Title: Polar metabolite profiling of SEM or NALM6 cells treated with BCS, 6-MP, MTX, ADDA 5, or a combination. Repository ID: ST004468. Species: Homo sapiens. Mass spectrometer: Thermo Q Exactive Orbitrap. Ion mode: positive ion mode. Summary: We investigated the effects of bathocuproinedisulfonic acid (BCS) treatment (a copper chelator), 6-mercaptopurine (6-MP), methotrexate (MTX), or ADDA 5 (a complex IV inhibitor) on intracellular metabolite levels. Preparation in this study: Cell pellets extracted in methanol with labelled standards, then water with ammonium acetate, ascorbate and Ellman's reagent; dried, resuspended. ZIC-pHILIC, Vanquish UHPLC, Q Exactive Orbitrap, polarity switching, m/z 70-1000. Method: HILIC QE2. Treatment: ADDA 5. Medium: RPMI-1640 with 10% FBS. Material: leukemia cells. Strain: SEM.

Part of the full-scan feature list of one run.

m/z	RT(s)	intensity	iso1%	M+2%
72.081	538	2.6e5	-	-
407.129	538	2.4e5	-	-
301.066	538	2.2e5	-	-
225.071	538	1.8e5	-	-
445.108	538	1.5e5	-	-
401.068	538	1.3e5	-	-
425.129	538	1.2e5	-	-
138.066	538	1.1e5	-	-
182.052	538	1.1e5	-	-
353.118	540	3.2e5	-	-
351.102	540	3.1e5	-	-
389.019	540	2.2e5	-	-
318.092	540	1.8e5	-	-
760.581	540	1.3e5	-	-
384.090	540	9.7e4	-	-
175.043	541	2.0e5	-	-
950.709	541	1.6e5	-	-
434.079	541	1.5e5	-	-
194.117	541	1.4e5	-	-
433.330	541	1.1e5	-	-
312.092	541	1.1e5	-	-
462.135	541	1.1e5	-	-
265.111	542	4.0e5	-	-
332.561	542	3.1e5	50	-
128.143	542	1.5e5	-	-
136.062	544	7.1e5	-	-
243.097	544	6.2e5	-	-
111.092	544	5.4e5	-	-
686.096	544	4.5e5	28	-
542.067	544	2.1e5	-	-
374.129	544	1.2e5	-	-
147.069	545	1.1e6	-	-
123.055	545	8.4e5	-	-
192.086	545	7.7e5	-	-
437.091	545	7.2e5	20	-
181.097	545	5.9e5	-	-
73.790	545	5.6e5	-	-
105.110	545	4.6e5	-	-
412.097	545	3.0e5	-	-
950.930	545	3.0e5	-	-
73.901	545	1.3e5	-	-
428.035	547	4.3e5	-	-
169.058	547	3.4e5	-	-
848.131	547	2.6e5	-	-
110.027	547	2.5e5	-	-
150.128	547	2.2e5	-	-
211.108	547	2.1e5	-	-
73.789	547	1.8e5	-	-
270.102	547	1.3e5	-	-
236.076	548	8.4e5	-	-
130.058	548	5.6e5	-	-
626.977	548	2.9e5	-	-
385.134	548	2.0e5	-	-
213.160	548	2.0e5	-	-
115.123	548	1.9e5	-	-
178.159	548	1.3e5	-	-
377.165	548	1.3e5	-	-
85.052	550	4.0e5	-	-
153.029	550	3.9e5	-	-
344.097	550	2.2e5	-	-
507.126	550	2.1e5	-	-
150.084	550	2.0e5	-	-
345.077	550	1.9e5	-	-
89.060	550	1.6e5	-	-
183.040	551	9.3e5	-	-
129.066	551	7.1e5	-	-
144.982	551	4.1e5	-	-
102.074	551	3.7e5	-	-
233.085	551	1.9e5	-	-
116.107	551	1.0e5	-	-
85.028	553	3.9e5	-	-
706.127	553	2.7e5	-	-
159.113	553	2.1e5	-	-
75.031	553	1.7e5	-	-
446.104	553	1.7e5	-	-
436.107	553	1.6e5	-	-
165.029	553	1.4e5	-	-
147.067	554	6.4e5	-	-
130.040	554	4.9e5	-	-
531.157	554	4.5e5	-	-
147.064	554	4.0e5	-	-
148.004	554	3.0e5	-	-
552.075	554	2.5e5	-	-
170.096	554	2.0e5	-	-
118.050	554	1.4e5	-	-
112.039	556	4.0e5	-	-
222.061	556	3.2e5	-	-
463.118	556	2.8e5	-	-
255.016	556	2.5e5	-	-
429.100	556	1.9e5	-	-
191.164	556	1.6e5	-	-
377.070	556	1.0e5	-	-
237.006	557	4.8e5	-	-
473.119	557	4.6e5	-	-
113.023	557	4.4e5	-	-
365.081	557	4.2e5	-	-
130.067	557	3.0e5	-	-
159.029	557	2.0e5	-	-
269.105	557	1.9e5	-	-
167.034	557	1.4e5	-	-
327.007	557	1.4e5	-	-
420.318	557	1.3e5	-	-
73.028	557	1.2e5	-	-
348.102	559	2.0e5	-	-
323.144	559	1.2e5	-	-
517.129	560	1.0e6	24	-
375.040	560	9.8e5	32	-
363.114	560	7.8e5	-	-
311.050	560	6.6e5	-	-
551.073	560	6.3e5	-	-
381.113	560	5.7e5	-	-
267.060	560	5.5e5	-	-
384.041	560	5.0e5	-	-
365.104	560	3.7e5	-	-
394.077	560	3.2e5	-	-
111.008	560	2.9e5	-	-
277.074	560	2.5e5	-	-
419.093	560	2.2e5	-	-
349.087	560	2.2e5	-	-
202.082	560	2.2e5	-	-
559.150	560	2.2e5	-	-
404.129	560	2.0e5	-	-
114.055	560	2.0e5	-	-
435.019	560	1.8e5	-	-
493.110	561	6.8e5	-	-
368.081	561	6.4e5	-	-
265.102	561	5.9e5	-	-
158.154	561	5.2e5	-	-
306.081	561	4.7e5	-	-
416.066	561	4.4e5	-	-
344.072	561	3.0e5	-	-
377.084	561	2.8e5	-	-
452.102	561	2.1e5	-	-
184.181	561	2.1e5	-	-
204.069	561	2.0e5	-	-
406.097	561	1.9e5	-	-
345.092	561	1.8e5	-	-
187.071	561	1.7e5	-	-
391.017	561	1.6e5	-	-
367.097	561	1.5e5	-	-
197.056	563	1.0e6	-	-
179.045	563	8.1e5	-	-
74.024	563	8.1e5	-	-
157.061	563	7.8e5	-	-
155.045	563	5.6e5	-	-
276.998	563	5.0e5	-	-
421.107	563	4.7e5	-	-
272.087	563	4.7e5	-	-
134.058	563	4.4e5	-	-
264.084	563	3.8e5	-	-
246.060	563	3.7e5	-	-
176.055	563	3.7e5	-	-
320.060	563	3.2e5	-	-
201.087	563	3.2e5	-	-
393.113	563	3.0e5	-	-
399.012	563	2.9e5	-	-
189.050	563	2.4e5	-	-
449.103	563	2.4e5	-	-
366.102	563	2.4e5	-	-
450.135	563	2.2e5	-	-
359.108	563	2.2e5	-	-
350.107	563	2.2e5	-	-
516.121	563	2.1e5	-	-
373.037	563	2.1e5	-	-
296.050	563	2.1e5	-	-
378.102	563	2.1e5	-	-
144.029	563	2.1e5	-	-
424.107	563	2.0e5	-	-
151.050	563	2.0e5	-	-
280.102	563	2.0e5	-	-
348.091	563	1.9e5	-	-
428.092	563	1.9e5	-	-
244.081	563	1.9e5	-	-
199.071	563	1.8e5	-	-
304.113	563	1.7e5	-	-
228.050	563	1.7e5	-	-
203.102	563	1.6e5	-	-
143.045	563	1.3e5	-	-
232.042	564	1.1e6	-	-
378.083	564	1.0e6	-	-
382.042	564	1.0e6	-	-
136.060	564	9.4e5	-	-
393.102	564	9.0e5	-	-
429.059	564	7.4e5	-	-
90.055	564	5.6e5	-	-
318.081	564	5.1e5	-	-
324.091	564	4.9e5	-	-
204.044	564	4.4e5	-	-
209.055	564	4.2e5	-	-
234.060	564	4.0e5	-	-
334.123	564	3.6e5	-	-
350.118	564	3.5e5	-	-
218.066	564	3.3e5	-	-
181.061	564	3.1e5	-	-
308.097	564	3.1e5	-	-
202.071	564	2.7e5	-	-
666.130	564	2.7e5	-	-
312.092	564	2.5e5	-	-
474.083	564	2.3e5	-	-
434.092	564	2.3e5	-	-
124.063	564	2.1e5	-	-
567.050	564	2.0e5	-	-
272.075	564	1.9e5	-	-
342.102	564	1.7e5	-	-
252.071	564	1.7e5	-	-
230.113	564	1.7e5	-	-
292.065	564	1.6e5	-	-
309.092	564	1.4e5	-	-
331.113	564	1.4e5	-	-
178.123	564	1.4e5	-	-
281.097	564	1.3e5	-	-
380.118	564	1.3e5	-	-
422.140	564	1.2e5	-	-
190.071	566	1.0e6	-	-
364.097	566	1.0e6	-	-
364.123	566	9.9e5	-	-
264.071	566	8.3e5	-	-
537.041	566	7.9e5	-	-
351.043	566	7.9e5	-	-
178.071	566	7.4e5	-	-
433.108	566	6.9e5	-	-
221.076	566	6.7e5	-	-
296.097	566	6.5e5	-	-
361.085	566	6.4e5	-	-
295.113	566	6.3e5	-	-
134.045	566	5.0e5	-	-
249.071	566	4.7e5	-	-
541.141	566	4.7e5	-	-
447.104	566	4.5e5	-	-
206.066	566	4.5e5	-	-
386.118	566	4.3e5	-	-
86.060	566	4.3e5	-	-
320.108	566	4.1e5	-	-
230.027	566	4.1e5	-	-
213.048	566	4.1e5	-	-
345.042	566	4.1e5	-	-
323.107	566	4.0e5	-	-
87.044	566	3.9e5	-	-
248.123	566	3.8e5	-	-
346.113	566	3.6e5	-	-
170.045	566	3.5e5	-	-
222.097	566	3.4e5	-	-
262.103	566	3.3e5	-	-
431.092	566	3.0e5	-	-
385.069	566	2.9e5	-	-
171.029	566	2.8e5	-	-
331.076	566	2.6e5	-	-
101.060	566	2.4e5	-	-
344.058	566	2.4e5	-	-
400.097	566	2.3e5	-	-
384.089	566	2.2e5	-	-
360.091	566	2.0e5	-	-
456.057	566	1.9e5	-	-
271.092	566	1.9e5	-	-
197.044	566	1.8e5	-	-
187.024	566	1.7e5	-	-
155.081	566	1.7e5	-	-
343.113	566	1.7e5	-	-
126.019	566	1.6e5	-	-
376.086	566	1.6e5	-	-
323.060	566	1.6e5	-	-
258.054	566	1.6e5	-	-
354.102	566	1.5e5	-	-
356.058	566	1.5e5	-	-
182.045	566	1.5e5	-	-
553.997	566	1.3e5	-	-
433.330	566	1.3e5	-	-
172.060	567	9.4e5	-	-
274.103	567	8.6e5	-	-
316.064	567	7.8e5	-	-
301.052	567	6.9e5	-	-
340.086	567	6.8e5	-	-
415.081	567	4.5e5	-	-
160.060	567	4.0e5	-	-
164.055	567	3.9e5	-	-
127.039	567	3.8e5	-	-
195.076	567	3.7e5	-	-
377.118	567	2.9e5	-	-
301.066	567	2.8e5	-	-
285.070	567	2.6e5	-	-
475.130	567	2.6e5	-	-
200.055	567	2.6e5	-	-
305.049	567	2.5e5	-	-
448.119	567	2.5e5	-	-
365.118	567	2.2e5	-	-
415.097	567	2.1e5	-	-
432.124	567	2.1e5	-	-
298.053	567	2.0e5	-	-
246.108	567	2.0e5	-	-
317.047	567	1.9e5	-	-
375.091	567	1.8e5	-	-
204.086	567	1.8e5	-	-
190.082	567	1.6e5	-	-
281.061	569	3.8e5	-	-
100.076	569	1.9e5	-	-
122.071	569	1.5e5	-	-
508.110	570	5.7e5	-	-
369.053	570	2.8e5	-	-
126.055	570	2.5e5	-	-
229.081	570	2.4e5	-	-
277.198	570	1.5e5	-	-
338.118	572	8.2e5	-	-
355.067	572	7.3e5	-	-
85.028	572	5.6e5	-	-
89.055	572	2.9e5	-	-
80.049	572	2.8e5	-	-
509.160	572	1.7e5	-	-
167.154	572	1.1e5	-	-
241.081	573	6.7e5	-	-
96.044	573	6.3e5	-	-
547.151	573	6.2e5	-	-
198.051	573	6.2e5	-	-
232.092	573	6.1e5	-	-
148.011	573	4.1e5	-	-
148.070	573	4.0e5	-	-
148.048	573	3.3e5	-	-
130.058	573	2.0e5	-	-
132.056	573	1.9e5	-	-
240.107	573	1.6e5	-	-
317.082	575	3.5e5	-	-
71.072	575	2.6e5	-	-
150.076	575	1.7e5	-	-
117.102	575	1.4e5	-	-
98.983	576	1.0e6	-	-
76.039	576	6.8e5	-	-
237.108	576	4.5e5	-	-
184.107	576	2.7e5	-	-
306.263	576	2.3e5	-	-
124.087	576	1.6e5	-	-
75.031	576	1.2e5	-	-
110.057	578	6.7e5	-	-
184.102	578	6.1e5	-	-
184.041	578	4.0e5	-	-
604.059	578	3.1e5	-	-
179.064	578	2.4e5	-	-
107.065	578	2.1e5	-	-
157.134	578	1.9e5	-	-
285.093	578	1.6e5	-	-
115.039	578	1.3e5	-	-
216.063	579	9.7e5	-	-
148.050	579	4.0e5	-	-
80.973	579	4.0e5	-	-
222.029	579	3.8e5	-	-
538.134	579	3.1e5	-	-
516.151	579	2.6e5	-	-
102.091	579	1.7e5	-	-
79.043	579	1.4e5	-	-
86.096	580	1.0e6	-	-
389.120	580	8.0e5	-	-
427.105	580	5.8e5	-	-
388.134	580	2.2e5	-	-
242.126	580	2.1e5	-	-
163.133	580	1.9e5	-	-
264.054	580	1.4e5	-	-
145.050	580	1.1e5	-	-
111.092	582	7.4e5	-	-
298.096	582	4.4e5	-	-
395.160	582	3.7e5	-	-
584.144	582	2.7e5	-	-
214.118	582	2.7e5	-	-
166.026	583	4.2e5	-	-
80.973	583	3.6e5	-	-
176.055	585	2.3e5	-	-
88.021	585	2.0e5	-	-
178.123	585	2.0e5	-	-
136.060	586	5.9e5	-	-
184.055	586	4.6e5	-	-
368.081	586	3.0e5	-	-
263.049	586	2.7e5	-	-
156.065	586	1.3e5	-	-
76.458	586	1.2e5	-	-
113.107	588	9.5e5	-	-
710.116	588	6.0e5	30	-
116.034	588	3.8e5	-	-
430.091	588	1.6e5	-	-
377.165	588	1.3e5	-	-
311.050	589	6.1e5	-	-
691.137	589	6.0e5	36	-
92.046	589	2.3e5	-	-
229.081	589	1.7e5	-	-
159.076	589	1.4e5	-	-
162.072	589	1.4e5	-	-
164.085	589	1.0e5	-	-
147.029	589	9.8e4	-	-
310.112	591	3.1e5	-	-
660.145	591	2.9e5	-	-
428.093	591	2.7e5	-	-
89.060	591	1.8e5	-	-
201.087	591	1.4e5	-	-
197.092	592	9.7e5	-	-
74.096	592	9.4e5	-	-
437.091	592	5.8e5	-	-
71.073	592	2.9e5	-	-
272.999	592	2.7e5	-	-
560.077	592	2.3e5	-	-
309.078	592	2.0e5	-	-
179.082	592	1.7e5	-	-
95.013	592	1.4e5	-	-
376.097	594	6.2e5	-	-
981.141	594	4.2e5	-	-
